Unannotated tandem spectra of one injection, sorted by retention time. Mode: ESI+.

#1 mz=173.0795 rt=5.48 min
• 101.073[319]
• 104.043[267]
• 114.093[314]
• 114.116[295]
• 115.999[229]
• 132.002[471]
• 150.019[357]
• 159.105[295]
• 171.070[248]
• 173.078[1000]

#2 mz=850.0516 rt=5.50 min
• 175.058[388]
• 192.015[414]
• 194.123[350]
• 224.078[357]
• 250.187[376]
• 381.902[382]
• 396.904[376]
• 591.263[382]
• 808.001[1000]
• 850.050[611]

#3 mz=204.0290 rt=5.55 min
• 98.975[342]
• 113.094[504]
• 133.978[541]
• 143.063[342]
• 144.000[1000]
• 144.099[585]
• 162.011[514]
• 180.017[487]
• 181.951[658]
• 201.031[432]

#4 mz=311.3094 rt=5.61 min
• 142.935[281]
• 172.106[315]
• 176.971[303]
• 248.905[287]
• 264.952[348]
• 288.928[275]
• 289.026[275]
• 291.067[354]
• 309.099[388]
• 311.305[1000]

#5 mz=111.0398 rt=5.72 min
• 79.016[467]
• 82.996[496]
• 88.003[370]
• 97.025[244]
• 98.898[96]
• 99.012[1000]
• 99.045[333]
• 106.030[59]

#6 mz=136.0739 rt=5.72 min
• 134.095[143]
• 136.073[1000]

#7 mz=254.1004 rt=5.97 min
• 87.041[1000]
• 98.985[790]
• 112.075[737]
• 140.042[982]
• 149.133[807]
• 172.096[719]
• 199.101[895]
• 214.119[842]
• 219.206[737]
• 231.132[895]

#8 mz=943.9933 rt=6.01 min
• 155.057[426]
• 240.062[600]
• 292.069[400]
• 301.057[391]
• 364.141[557]
• 450.118[574]
• 543.204[548]
• 566.786[435]
• 683.023[443]
• 943.999[1000]

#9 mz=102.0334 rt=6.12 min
• 79.017[690]
• 87.945[333]
• 88.024[1000]
• 89.007[97]
• 90.984[74]
• 91.028[260]
• 97.031[500]
• 100.036[240]

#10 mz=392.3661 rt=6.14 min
• 107.052[233]
• 137.134[201]
• 262.931[174]
• 347.354[170]
• 350.362[160]
• 368.865[156]
• 373.277[215]
• 375.335[191]
• 376.340[160]
• 392.368[1000]

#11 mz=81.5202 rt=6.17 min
• 79.015[1000]
• 79.112[188]

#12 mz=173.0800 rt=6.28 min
• 114.092[646]
• 114.900[116]
• 114.932[207]
• 125.037[329]
• 151.977[238]
• 173.077[1000]

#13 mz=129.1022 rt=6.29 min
• 79.030[699]
• 84.077[419]
• 115.964[419]
• 116.874[54]
• 119.018[495]
• 129.100[1000]

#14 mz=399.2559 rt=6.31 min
• 161.129[583]
• 199.078[688]
• 262.921[458]
• 270.100[427]
• 302.998[479]
• 331.914[562]
• 337.125[542]
• 351.342[698]
• 397.344[448]
• 399.261[1000]

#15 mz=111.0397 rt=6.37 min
• 88.005[667]
• 97.009[1000]
• 97.027[841]

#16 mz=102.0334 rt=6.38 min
• 79.019[640]
• 84.960[126]
• 88.023[1000]
• 89.021[189]
• 90.003[108]
• 91.026[252]
• 94.923[185]
• 97.027[644]
• 99.961[162]
• 100.034[306]

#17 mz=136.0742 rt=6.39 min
• 117.960[149]
• 124.086[141]
• 136.074[1000]

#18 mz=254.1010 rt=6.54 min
• 121.101[548]
• 126.100[570]
• 142.947[688]
• 172.098[1000]
• 173.106[688]
• 181.169[709]
• 183.157[645]
• 192.105[570]
• 234.941[624]
• 239.158[764]

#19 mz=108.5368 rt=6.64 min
• 98.515[1000]
• 106.118[51]

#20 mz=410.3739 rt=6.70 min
• 98.059[424]
• 130.932[403]
• 148.980[625]
• 151.079[382]
• 179.143[431]
• 275.276[410]
• 365.360[396]
• 370.342[458]
• 376.316[549]
• 410.376[1000]

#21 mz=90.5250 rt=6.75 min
• 79.018[1000]
• 88.023[580]
• 88.092[51]
• 88.113[26]

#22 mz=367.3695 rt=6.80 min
• 141.101[297]
• 164.937[354]
• 199.180[285]
• 206.197[335]
• 287.918[342]
• 303.192[279]
• 303.227[297]
• 308.016[374]
• 324.899[279]
• 367.371[1000]

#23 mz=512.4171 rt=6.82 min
• 99.122[495]
• 133.091[605]
• 219.177[495]
• 222.901[504]
• 327.202[872]
• 421.230[504]
• 495.390[872]
• 497.392[578]
• 510.119[789]
• 512.422[1000]

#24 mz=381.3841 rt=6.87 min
• 125.033[385]
• 131.085[331]
• 133.087[351]
• 210.049[365]
• 267.193[331]
• 270.287[385]
• 323.317[378]
• 341.178[351]
• 364.312[453]
• 381.387[1000]

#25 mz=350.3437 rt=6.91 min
• 100.082[202]
• 143.106[249]
• 175.151[236]
• 182.158[232]
• 249.910[296]
• 304.258[206]
• 305.012[232]
• 307.929[223]
• 333.314[249]
• 350.342[1000]

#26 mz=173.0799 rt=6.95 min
• 89.064[390]
• 114.091[1000]
• 116.044[486]
• 162.997[371]
• 173.077[476]

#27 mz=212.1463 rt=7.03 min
• 87.970[320]
• 125.969[236]
• 125.996[291]
• 137.129[305]
• 153.095[251]
• 154.061[207]
• 168.079[241]
• 170.093[236]
• 180.113[261]
• 212.143[1000]

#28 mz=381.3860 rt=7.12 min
• 93.071[1000]
• 135.122[931]
• 155.101[819]
• 193.195[833]
• 265.204[931]
• 320.940[722]
• 325.242[764]
• 329.184[861]
• 379.366[806]
• 381.383[972]

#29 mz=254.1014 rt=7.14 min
• 87.051[254]
• 103.060[295]
• 113.136[260]
• 154.968[295]
• 172.096[833]
• 189.880[254]
• 219.209[312]
• 222.963[272]
• 252.089[289]
• 254.104[1000]

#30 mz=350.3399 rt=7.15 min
• 107.971[521]
• 109.106[617]
• 139.112[638]
• 151.099[713]
• 268.123[670]
• 310.312[458]
• 321.322[511]
• 333.310[468]
• 348.224[458]
• 350.345[1000]

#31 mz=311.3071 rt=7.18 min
• 85.062[602]
• 95.084[417]
• 161.104[476]
• 196.136[437]
• 222.062[417]
• 249.144[1000]
• 250.932[573]
• 269.127[670]
• 293.266[388]
• 309.308[495]

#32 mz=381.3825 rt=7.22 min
• 202.903[234]
• 217.059[302]
• 254.249[219]
• 339.383[239]
• 354.304[278]
• 362.338[346]
• 363.356[449]
• 379.334[293]
• 379.376[268]
• 381.385[1000]

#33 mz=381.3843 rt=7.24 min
• 281.270[275]
• 324.196[275]
• 338.359[355]
• 361.250[295]
• 362.340[345]
• 363.334[240]
• 363.362[325]
• 376.339[315]
• 379.363[260]
• 381.383[1000]

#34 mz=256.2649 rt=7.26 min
• 95.088[208]
• 108.085[145]
• 133.091[202]
• 173.971[118]
• 196.136[196]
• 201.922[148]
• 225.819[172]
• 239.155[269]
• 240.153[139]
• 256.263[1000]

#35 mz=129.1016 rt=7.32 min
• 98.010[379]
• 105.984[251]
• 129.100[1000]

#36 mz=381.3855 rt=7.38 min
• 111.115[537]
• 136.076[593]
• 141.172[629]
• 165.161[546]
• 294.315[491]
• 315.224[583]
• 338.341[629]
• 339.249[519]
• 379.176[509]
• 381.387[1000]

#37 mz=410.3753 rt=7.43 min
• 133.114[484]
• 174.998[580]
• 195.121[460]
• 241.227[508]
• 257.258[492]
• 338.344[651]
• 376.322[1000]
• 393.249[508]
• 408.260[635]
• 410.381[825]

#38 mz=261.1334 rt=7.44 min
• 85.103[84]
• 123.946[150]
• 179.114[129]
• 199.099[126]
• 227.019[141]
• 234.171[132]
• 259.124[162]
• 261.133[1000]

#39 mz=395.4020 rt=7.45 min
• 133.085[276]
• 143.120[344]
• 153.063[282]
• 158.963[239]
• 161.041[294]
• 213.187[337]
• 305.245[325]
• 337.103[319]
• 393.380[313]
• 395.403[1000]

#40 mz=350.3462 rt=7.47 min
• 80.946[162]
• 83.083[159]
• 166.057[145]
• 179.146[170]
• 216.928[139]
• 230.136[202]
• 256.140[142]
• 308.327[185]
• 309.216[156]
• 350.345[1000]

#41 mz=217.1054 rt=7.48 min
• 83.027[302]
• 87.040[463]
• 90.977[500]
• 133.971[368]
• 135.074[323]
• 148.091[360]
• 172.096[441]
• 174.885[404]
• 199.096[522]
• 217.106[1000]

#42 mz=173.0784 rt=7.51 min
• 108.965[522]
• 155.106[533]
• 168.218[78]
• 173.080[1000]

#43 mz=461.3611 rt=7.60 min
• 95.086[294]
• 130.058[350]
• 161.065[450]
• 165.921[281]
• 171.138[1000]
• 175.037[325]
• 183.213[281]
• 230.093[444]
• 341.199[400]
• 459.801[425]

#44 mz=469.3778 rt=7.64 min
• 82.881[426]
• 267.973[481]
• 320.217[398]
• 323.130[574]
• 342.236[380]
• 362.211[417]
• 415.313[472]
• 421.343[574]
• 463.831[398]
• 469.381[1000]

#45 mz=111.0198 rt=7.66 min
• 88.003[504]
• 88.025[565]
• 97.007[461]
• 100.036[600]
• 101.117[313]
• 109.019[1000]
• 111.019[348]

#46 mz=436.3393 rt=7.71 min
• 85.099[214]
• 152.039[210]
• 325.217[214]
• 325.246[205]
• 360.329[393]
• 363.264[240]
• 378.328[236]
• 406.328[1000]
• 408.333[363]
• 436.341[502]

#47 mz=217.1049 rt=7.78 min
• 80.945[192]
• 110.105[192]
• 112.965[326]
• 115.961[275]
• 133.971[181]
• 157.066[176]
• 163.101[352]
• 176.088[290]
• 201.126[280]
• 217.105[1000]

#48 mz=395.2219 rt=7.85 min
• 160.038[445]
• 167.017[445]
• 167.035[1000]
• 210.112[492]
• 293.167[531]
• 331.176[906]
• 333.324[461]
• 349.191[562]
• 351.184[758]
• 372.105[500]

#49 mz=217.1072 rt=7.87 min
• 80.945[244]
• 115.967[423]
• 135.967[301]
• 171.012[250]
• 176.131[192]
• 207.149[436]
• 217.104[1000]

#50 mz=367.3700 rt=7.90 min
• 172.098[482]
• 193.165[460]
• 205.150[388]
• 242.067[345]
• 296.241[453]
• 301.217[345]
• 306.279[417]
• 343.899[345]
• 365.354[482]
• 367.370[1000]

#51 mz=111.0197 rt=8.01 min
• 88.003[875]
• 97.009[903]
• 100.008[709]
• 106.015[792]
• 107.014[833]
• 108.130[639]
• 109.017[694]
• 109.039[1000]
• 111.017[792]

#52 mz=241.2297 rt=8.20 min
• 95.090[636]
• 113.134[373]
• 133.093[619]
• 133.980[381]
• 136.108[407]
• 157.136[712]
• 172.096[365]
• 184.889[390]
• 224.116[347]
• 241.229[1000]

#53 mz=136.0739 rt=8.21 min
• 116.971[323]
• 117.958[194]
• 136.073[1000]

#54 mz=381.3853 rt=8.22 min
• 95.086[596]
• 154.167[350]
• 156.118[333]
• 163.147[312]
• 194.109[344]
• 237.113[323]
• 320.332[355]
• 321.318[410]
• 338.346[1000]
• 381.385[732]

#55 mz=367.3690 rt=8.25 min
• 114.064[865]
• 137.128[946]
• 165.169[919]
• 184.891[1000]
• 215.962[933]
• 224.238[703]
• 265.256[811]
• 320.876[865]
• 364.364[716]
• 365.352[824]

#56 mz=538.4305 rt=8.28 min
• 127.149[508]
• 183.113[461]
• 221.170[570]
• 248.139[469]
• 299.305[453]
• 311.159[469]
• 481.259[500]
• 496.220[516]
• 536.498[602]
• 538.431[1000]

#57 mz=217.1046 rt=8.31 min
• 82.941[157]
• 115.964[91]
• 136.073[166]
• 145.072[116]
• 151.943[198]
• 158.087[135]
• 158.162[169]
• 172.108[151]
• 177.124[119]
• 217.105[1000]

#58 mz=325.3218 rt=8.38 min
• 83.051[97]
• 83.089[118]
• 137.133[131]
• 153.133[116]
• 267.267[584]
• 268.270[123]
• 285.280[1000]
• 286.286[128]
• 303.292[247]
• 325.322[403]

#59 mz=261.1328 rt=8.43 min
• 123.944[120]
• 164.087[128]
• 191.095[104]
• 202.123[93]
• 204.092[142]
• 215.001[153]
• 216.114[123]
• 217.173[128]
• 254.906[107]
• 261.131[1000]

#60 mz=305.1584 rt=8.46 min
• 107.967[415]
• 139.047[270]
• 169.040[290]
• 202.123[263]
• 238.088[441]
• 249.128[276]
• 258.110[290]
• 262.991[342]
• 278.217[467]
• 305.158[1000]

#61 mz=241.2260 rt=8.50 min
• 82.040[111]
• 99.113[365]
• 111.117[563]
• 112.939[182]
• 158.965[373]
• 184.888[508]
• 195.101[349]
• 198.952[357]
• 215.109[230]
• 241.228[1000]

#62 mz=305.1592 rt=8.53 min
• 161.020[135]
• 165.008[122]
• 189.031[213]
• 217.088[182]
• 231.141[166]
• 234.895[139]
• 238.074[162]
• 276.230[149]
• 283.046[193]
• 305.156[1000]

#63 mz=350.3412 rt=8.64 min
• 97.099[136]
• 135.115[180]
• 151.098[140]
• 168.151[185]
• 207.219[151]
• 208.211[132]
• 219.175[117]
• 308.335[119]
• 316.311[149]
• 350.344[1000]

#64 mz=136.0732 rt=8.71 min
• 93.466[25]
• 111.450[25]
• 113.489[25]
• 128.072[369]
• 136.072[1000]

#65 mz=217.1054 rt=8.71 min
• 80.949[196]
• 90.974[160]
• 101.061[200]
• 104.992[109]
• 160.087[164]
• 162.927[175]
• 165.087[175]
• 176.085[142]
• 190.131[146]
• 217.107[1000]

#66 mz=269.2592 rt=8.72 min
• 97.081[478]
• 101.063[617]
• 163.151[487]
• 172.087[583]
• 201.857[504]
• 204.069[669]
• 226.150[609]
• 226.252[713]
• 253.172[496]
• 269.258[1000]

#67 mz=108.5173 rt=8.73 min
• 107.966[1000]
• 108.051[468]
• 108.078[596]

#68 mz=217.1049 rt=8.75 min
• 80.947[92]
• 82.943[79]
• 90.974[88]
• 114.066[84]
• 115.844[58]
• 158.076[121]
• 158.154[104]
• 174.955[104]
• 178.122[73]
• 217.105[1000]

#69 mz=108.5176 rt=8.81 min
• 94.420[1000]

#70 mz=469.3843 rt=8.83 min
• 133.091[812]
• 172.093[783]
• 212.067[812]
• 254.833[812]
• 265.124[783]
• 300.138[1000]
• 338.662[855]
• 384.903[928]
• 432.404[855]
• 466.481[899]

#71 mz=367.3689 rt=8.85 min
• 125.128[401]
• 128.958[195]
• 152.139[225]
• 158.963[225]
• 161.017[198]
• 185.113[195]
• 254.094[210]
• 320.259[221]
• 350.345[206]
• 367.364[1000]

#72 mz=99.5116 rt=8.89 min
• 75.072[250]
• 97.013[605]
• 99.511[1000]

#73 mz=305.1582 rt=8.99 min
• 90.975[124]
• 151.067[124]
• 178.909[131]
• 189.031[136]
• 199.174[119]
• 230.093[141]
• 230.168[131]
• 303.146[151]
• 303.225[126]
• 305.159[1000]

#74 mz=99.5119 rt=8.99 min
• 75.001[78]
• 97.011[1000]
• 97.050[188]

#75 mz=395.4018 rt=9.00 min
• 94.086[450]
• 101.069[434]
• 133.090[465]
• 226.949[698]
• 348.134[434]
• 350.383[659]
• 378.343[535]
• 393.211[938]
• 393.368[713]
• 395.399[1000]

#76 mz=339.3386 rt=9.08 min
• 199.179[137]
• 214.078[126]
• 238.016[126]
• 241.863[130]
• 291.273[124]
• 297.745[126]
• 319.242[122]
• 321.314[137]
• 337.164[122]
• 339.338[1000]

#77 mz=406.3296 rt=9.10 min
• 184.887[161]
• 184.983[194]
• 212.082[151]
• 270.979[259]
• 322.344[151]
• 351.164[179]
• 360.322[333]
• 365.149[157]
• 400.042[188]
• 406.327[1000]

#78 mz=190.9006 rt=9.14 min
• 87.043[536]
• 111.054[927]
• 148.086[507]
• 149.084[855]
• 149.930[565]
• 150.104[811]
• 151.077[1000]
• 173.109[666]
• 190.902[869]

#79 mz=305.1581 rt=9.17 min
• 80.947[91]
• 165.102[76]
• 186.107[83]
• 195.126[87]
• 217.141[106]
• 239.906[85]
• 249.133[115]
• 282.902[79]
• 303.145[85]
• 305.157[1000]

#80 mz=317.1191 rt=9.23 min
• 120.984[1000]
• 158.087[940]
• 174.028[731]
• 188.147[806]
• 192.952[896]
• 204.871[836]
• 231.126[985]
• 253.283[925]
• 271.175[746]
• 275.220[731]

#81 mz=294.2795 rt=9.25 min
• 90.975[421]
• 135.115[492]
• 158.964[954]
• 172.085[284]
• 207.079[264]
• 210.757[335]
• 226.952[492]
• 265.268[259]
• 266.263[665]
• 294.282[1000]

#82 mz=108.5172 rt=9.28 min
• 108.058[571]
• 108.083[1000]
• 108.900[271]

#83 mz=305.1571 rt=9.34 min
• 82.943[188]
• 138.906[123]
• 150.105[119]
• 213.235[102]
• 228.059[135]
• 281.973[119]
• 289.278[133]
• 303.140[105]
• 303.173[109]
• 305.160[1000]

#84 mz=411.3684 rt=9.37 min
• 149.136[551]
• 150.093[520]
• 212.073[472]
• 216.927[480]
• 226.960[512]
• 238.216[661]
• 338.348[788]
• 377.328[559]
• 409.412[496]
• 411.373[1000]

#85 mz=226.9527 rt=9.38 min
• 90.977[1000]
• 116.970[101]
• 139.988[147]
• 158.966[460]
• 159.969[108]
• 163.960[110]
• 181.024[136]
• 197.100[90]
• 211.136[94]
• 226.949[152]

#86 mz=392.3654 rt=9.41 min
• 111.117[299]
• 120.987[362]
• 172.119[299]
• 222.221[322]
• 224.076[339]
• 275.227[310]
• 304.962[299]
• 354.383[345]
• 375.335[305]
• 392.361[1000]

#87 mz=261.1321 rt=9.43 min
• 119.094[78]
• 133.102[115]
• 154.129[69]
• 173.957[74]
• 221.063[94]
• 244.131[89]
• 245.170[97]
• 246.183[94]
• 259.123[74]
• 261.133[1000]

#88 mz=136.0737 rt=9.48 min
• 117.957[377]
• 136.076[1000]

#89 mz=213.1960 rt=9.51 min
• 111.042[373]
• 119.070[588]
• 133.091[637]
• 140.049[461]
• 154.102[431]
• 170.095[490]
• 171.095[500]
• 195.095[490]
• 198.092[520]
• 213.195[1000]

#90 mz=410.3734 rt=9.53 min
• 107.967[511]
• 109.102[264]
• 135.119[264]
• 207.048[264]
• 216.919[554]
• 221.217[394]
• 311.314[299]
• 371.306[242]
• 376.322[645]
• 410.373[1000]

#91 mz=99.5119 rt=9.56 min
• 80.941[1000]

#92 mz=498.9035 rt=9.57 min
• 156.115[367]
• 158.962[398]
• 187.106[325]
• 193.049[331]
• 200.866[349]
• 218.911[319]
• 226.954[1000]
• 315.135[301]
• 371.184[446]
• 456.328[343]

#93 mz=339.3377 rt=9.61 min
• 80.943[104]
• 82.941[95]
• 97.101[137]
• 111.117[100]
• 112.119[109]
• 125.136[130]
• 172.158[99]
• 253.090[111]
• 321.309[168]
• 339.336[1000]

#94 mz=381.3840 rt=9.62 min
• 129.051[260]
• 133.089[221]
• 196.013[240]
• 227.963[244]
• 242.088[233]
• 338.345[283]
• 348.286[229]
• 350.270[345]
• 364.332[240]
• 381.386[1000]

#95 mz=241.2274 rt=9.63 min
• 106.948[71]
• 154.164[91]
• 165.041[100]
• 175.038[81]
• 184.089[76]
• 184.891[96]
• 199.226[115]
• 201.148[64]
• 214.142[102]
• 241.227[1000]

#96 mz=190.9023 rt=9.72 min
• 80.947[372]
• 119.052[604]
• 131.094[802]
• 136.096[407]
• 146.914[1000]
• 149.082[523]
• 159.048[58]
• 166.959[302]
• 174.091[640]
• 184.929[58]

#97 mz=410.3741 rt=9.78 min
• 112.092[212]
• 129.099[199]
• 131.087[219]
• 182.200[252]
• 206.893[216]
• 216.923[288]
• 250.176[232]
• 341.187[216]
• 376.326[415]
• 410.375[1000]

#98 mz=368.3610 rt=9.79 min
• 97.101[276]
• 126.133[300]
• 153.126[286]
• 191.188[281]
• 233.914[329]
• 320.254[291]
• 350.352[281]
• 353.305[314]
• 366.358[333]
• 368.360[1000]

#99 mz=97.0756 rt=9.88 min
• 96.042[359]
• 97.075[1000]

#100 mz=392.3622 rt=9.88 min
• 119.089[496]
• 122.098[453]
• 124.087[436]
• 181.176[487]
• 226.957[649]
• 227.093[496]
• 320.287[461]
• 323.144[598]
• 390.249[427]
• 392.365[1000]

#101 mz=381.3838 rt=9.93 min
• 95.084[217]
• 125.135[193]
• 129.099[160]
• 197.181[175]
• 269.263[160]
• 308.105[163]
• 321.188[172]
• 338.341[229]
• 379.375[169]
• 381.382[1000]

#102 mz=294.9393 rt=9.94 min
• 90.976[609]
• 109.075[91]
• 132.077[116]
• 158.963[338]
• 176.088[93]
• 213.110[90]
• 226.952[1000]
• 226.994[94]
• 254.278[85]
• 293.173[87]

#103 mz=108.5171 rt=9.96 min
• 86.995[339]
• 89.963[291]
• 90.915[146]
• 90.948[158]
• 95.921[30]
• 98.012[1000]

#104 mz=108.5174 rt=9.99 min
• 80.929[114]
• 86.006[175]
• 87.004[222]
• 89.003[152]
• 90.950[152]
• 96.005[319]
• 98.013[1000]
• 104.014[116]
• 106.035[125]
• 107.017[374]

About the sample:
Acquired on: maXis
Sample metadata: method: C18 reversed-phase, positive mode, maXis; run type: blank
Study: Skin of the Hadza - C18-LC-MS/MS Positive Polarity
